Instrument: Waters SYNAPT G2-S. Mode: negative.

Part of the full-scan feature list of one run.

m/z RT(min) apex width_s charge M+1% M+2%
588.895 4.75 2.1e3 306 1 14 -
518.868 4.88 1.7e3 297 - - -
304.913 4.91 1.4e3 196 - - -
168.989 4.99 2.6e3 72 - - -
374.905 4.99 7.3e2 49 - - -
238.931 5.01 1.4e3 159 - - -
450.881 5.04 2.1e3 120 - - -
446.904 5.04 2.1e3 259 - - -
242.943 5.06 4.7e3 355 - - -
656.882 5.16 9.7e2 58 - - -
248.960 5.19 1.0e4 354 - - -
582.878 5.21 1.2e3 84 - - -
164.927 5.23 8.9e2 72 - - -
592.872 5.38 7.8e2 31 - - -
175.959 5.43 8.1e2 34 - - -
224.938 5.48 1.4e3 142 - - -
306.918 5.52 1.3e3 100 - - -
195.064 5.54 1.9e3 6 - - -
173.082 5.54 1.2e3 6 - - -
146.961 5.56 2.0e3 96 - - -
130.966 5.63 3.8e3 269 - - -
174.956 5.68 1.2e4 355 - - -
374.905 5.72 7.4e2 57 - - -
310.930 5.86 3.0e3 355 - - -
154.947 6.12 1.4e3 128 - - -
172.958 6.29 7.6e2 66 - - -
209.080 6.34 9.2e3 4 1 11 -
187.098 6.34 7.6e3 4 1 12 -
277.066 6.34 3.1e3 4 - - -
345.054 6.34 1.8e3 4 - - -
413.040 6.34 1.4e3 4 - - -
271.049 6.34 1.4e3 3 - - -
125.097 6.34 1.2e3 4 - - -
232.924 6.34 9.3e2 87 - - -
530.277 6.51 2.3e3 5 1 33 -
528.262 6.51 2.1e3 4 1 33 -
514.282 6.52 8.5e2 4 - - -
164.927 6.52 8.2e2 33 - - -
116.929 6.56 1.2e3 106 - - -
530.277 6.66 9.7e2 6 - - -
512.267 6.67 1.1e4 4 1 32 -
580.254 6.67 1.7e3 4 - - -
171.103 6.78 1.8e3 9 - - -
239.090 6.78 9.2e2 9 - - -
273.061 6.80 1.5e3 18 - - -
223.096 6.89 1.5e3 3 - - -
201.114 6.89 1.3e3 3 - - -
512.267 6.92 1.1e4 4 1 30 -
580.254 6.92 2.0e3 4 - - -
301.129 6.96 8.7e2 6 - - -
718.244 6.99 1.9e4 4 - - -
498.287 6.99 1.8e3 5 - - -
516.336 7.00 6.5e3 6 - - -
645.243 7.00 1.3e3 7 - - -
1051.552 7.02 5.2e5 5 1 54 22
1029.570 7.02 2.0e5 4 1 54 23
515.241 7.02 2.8e4 5 1 18 -
514.594 7.02 7.0e3 5 - - -
516.486 7.02 6.4e3 5 - - -
516.454 7.02 5.3e3 6 - - -
1067.523 7.02 4.4e3 5 1 57 36
515.831 7.02 4.0e3 5 - - -
614.207 7.02 3.1e3 6 1 35 -
496.272 7.02 2.4e3 5 - - -
1083.487 7.02 2.0e3 5 1 54 29
515.801 7.02 1.8e3 7 - - -
513.828 7.02 8.7e2 4 - - -
513.771 7.02 7.9e2 3 - - -
514.283 7.04 2.0e7 4 1 25 7
515.211 7.04 2.4e4 7 - - -
515.172 7.04 1.9e4 6 - - -
515.129 7.04 1.7e4 5 - - -
515.092 7.04 1.2e4 6 - - -
514.559 7.04 5.8e3 7 - - -
517.371 7.04 5.2e3 6 - - -
1113.520 7.04 2.4e3 6 1 60 48
1082.486 7.04 1.5e3 4 - - -
1119.538 7.06 2.5e4 7 1 57 27
515.394 7.06 1.7e4 6 - - -
515.250 7.06 1.2e4 6 - - -
514.976 7.06 8.9e3 6 - - -
515.511 7.06 7.3e3 6 - - -
515.487 7.06 6.8e3 6 - - -
518.252 7.06 3.7e3 5 - - -
515.634 7.06 3.0e3 6 - - -
514.863 7.06 2.4e3 7 - - -
1109.509 7.06 1.7e3 7 1 56 62
1181.507 7.06 1.6e3 6 1 57 -
1135.504 7.06 1.2e3 7 - - -
1177.495 7.06 9.6e2 7 1 42 60
582.270 7.07 2.5e5 10 1 25 8
572.241 7.07 9.9e3 8 1 33 42
1187.525 7.07 9.1e3 7 1 65 28
598.237 7.07 5.2e3 8 1 30 -
644.239 7.07 3.8e3 8 - - -
536.264 7.07 3.0e3 5 1 22 -
712.226 7.07 2.9e3 5 1 30 15
626.295 7.07 1.9e3 9 1 49 -
568.201 7.07 1.5e3 8 1 38 72
599.261 7.07 1.3e3 6 1 44 -
